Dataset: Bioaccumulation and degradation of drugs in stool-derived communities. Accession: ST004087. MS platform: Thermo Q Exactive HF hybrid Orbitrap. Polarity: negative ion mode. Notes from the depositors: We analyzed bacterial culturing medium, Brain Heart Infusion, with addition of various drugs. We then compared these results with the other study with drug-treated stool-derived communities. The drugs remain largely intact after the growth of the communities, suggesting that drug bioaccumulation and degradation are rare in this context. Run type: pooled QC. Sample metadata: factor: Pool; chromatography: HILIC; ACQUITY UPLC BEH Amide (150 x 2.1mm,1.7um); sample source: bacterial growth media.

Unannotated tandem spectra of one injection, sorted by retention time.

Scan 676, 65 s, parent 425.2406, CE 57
peak_mz:
75.857 213.123 224.409 293.855 347.463 347.581 425.240
Rel. Int.:
26 34 27 30 29 28 100

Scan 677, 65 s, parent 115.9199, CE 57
peak_mz:
72.044 79.106 99.925 115.920
Rel. Int.:
9 6 70 100

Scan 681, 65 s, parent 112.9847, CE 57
peak_mz:
68.995 112.985
Rel. Int.:
100 4

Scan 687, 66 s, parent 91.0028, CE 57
peak_mz:
51.695 53.406 53.417 68.163
Rel. Int.:
99 88 92 100

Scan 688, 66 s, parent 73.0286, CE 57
peak_mz:
60.612 60.928 62.212 68.206 73.029
Rel. Int.:
5 5 4 4 100

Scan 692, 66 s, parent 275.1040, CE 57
peak_mz:
66.500 71.013 82.305 88.363 124.027 179.456 205.533 275.105
Rel. Int.:
13 13 13 13 16 16 16 100

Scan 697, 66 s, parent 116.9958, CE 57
peak_mz:
73.029 99.008 99.925
Rel. Int.:
100 10 5

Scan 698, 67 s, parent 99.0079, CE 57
peak_mz:
97.930 98.948 98.955 99.008
Rel. Int.:
67 80 93 100

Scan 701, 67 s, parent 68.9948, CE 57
peak_mz:
51.863 52.714 68.995
Rel. Int.:
5 5 100

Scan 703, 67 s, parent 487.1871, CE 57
peak_mz:
129.921 259.075 287.805 307.065 312.753
Rel. Int.:
96 99 95 100 95

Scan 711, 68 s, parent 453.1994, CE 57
peak_mz:
51.128 65.812 87.457 100.598 118.466 180.894 199.415
Rel. Int.:
77 74 100 68 68 84 69

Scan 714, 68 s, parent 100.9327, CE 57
peak_mz:
56.443 100.932
Rel. Int.:
58 100

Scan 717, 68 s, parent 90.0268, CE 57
peak_mz:
52.317 78.635 80.735 85.032 90.027
Rel. Int.:
21 17 19 19 100

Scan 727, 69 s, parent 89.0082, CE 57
peak_mz:
71.013 79.449 87.008
Rel. Int.:
100 44 76

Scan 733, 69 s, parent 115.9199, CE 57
peak_mz:
70.955 99.925 115.920
Rel. Int.:
9 81 100

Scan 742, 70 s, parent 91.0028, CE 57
peak_mz:
60.019 61.946
Rel. Int.:
100 98

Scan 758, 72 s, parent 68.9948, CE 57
peak_mz:
52.604 65.668 68.995
Rel. Int.:
5 5 100

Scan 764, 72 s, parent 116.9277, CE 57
peak_mz:
57.967 73.029 99.008 99.925 116.928
Rel. Int.:
2 100 9 18 22

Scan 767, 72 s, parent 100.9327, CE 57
peak_mz:
52.869 55.747 59.275 60.528 75.410 89.893 100.933
Rel. Int.:
40 50 47 44 43 44 100

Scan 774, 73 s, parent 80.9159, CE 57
peak_mz:
80.916
Rel. Int.:
100

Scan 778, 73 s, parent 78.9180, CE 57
peak_mz:
63.944 78.918
Rel. Int.:
1 100

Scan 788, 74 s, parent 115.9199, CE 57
peak_mz:
88.961 99.925 115.920
Rel. Int.:
7 77 100

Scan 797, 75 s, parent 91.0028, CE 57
peak_mz:
52.902 54.914 56.043 57.912 59.989 60.923 61.887 62.035 81.994
Rel. Int.:
89 100 88 80 85 96 93 96 79

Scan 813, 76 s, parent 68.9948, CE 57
peak_mz:
60.317 62.705 68.995
Rel. Int.:
6 6 100

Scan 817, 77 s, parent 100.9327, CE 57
peak_mz:
56.532 58.376 73.301 95.240 97.567 100.933
Rel. Int.:
33 38 38 40 39 100

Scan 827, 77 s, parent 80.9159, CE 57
peak_mz:
80.916
Rel. Int.:
100

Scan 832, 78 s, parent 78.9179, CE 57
peak_mz:
78.918
Rel. Int.:
100

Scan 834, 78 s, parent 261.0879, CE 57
peak_mz:
70.029 80.964 120.156 124.027 126.042 146.061 217.097 261.089
Rel. Int.:
34 10 7 7 8 46 31 100

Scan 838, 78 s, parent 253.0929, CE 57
peak_mz:
78.918 80.916 172.991
Rel. Int.:
25 100 7

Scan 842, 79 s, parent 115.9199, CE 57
peak_mz:
99.925 115.920
Rel. Int.:
77 100

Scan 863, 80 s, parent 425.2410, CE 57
peak_mz:
66.233 131.914 166.006 425.240
Rel. Int.:
26 26 34 100

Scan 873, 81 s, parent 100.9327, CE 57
peak_mz:
62.658 63.651 71.307 71.888 100.932
Rel. Int.:
38 38 48 38 100

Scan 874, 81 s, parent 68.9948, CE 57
peak_mz:
60.915 68.995
Rel. Int.:
5 100

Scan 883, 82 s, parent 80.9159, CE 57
peak_mz:
80.916
Rel. Int.:
100

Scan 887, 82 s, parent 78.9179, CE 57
peak_mz:
78.918
Rel. Int.:
100

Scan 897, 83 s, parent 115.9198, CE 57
peak_mz:
84.004 98.023 99.925 115.920
Rel. Int.:
8 7 80 100

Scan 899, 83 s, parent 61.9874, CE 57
peak_mz:
52.289 61.987
Rel. Int.:
3 100

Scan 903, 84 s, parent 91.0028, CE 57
peak_mz:
54.364 57.134 64.614 80.596
Rel. Int.:
100 85 83 98

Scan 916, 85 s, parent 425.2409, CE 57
peak_mz:
85.933 104.934 142.073 361.148 425.242
Rel. Int.:
31 32 27 35 100

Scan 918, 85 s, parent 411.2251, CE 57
peak_mz:
72.577 136.443 140.119 143.347 224.114 411.224
Rel. Int.:
39 40 40 37 42 100
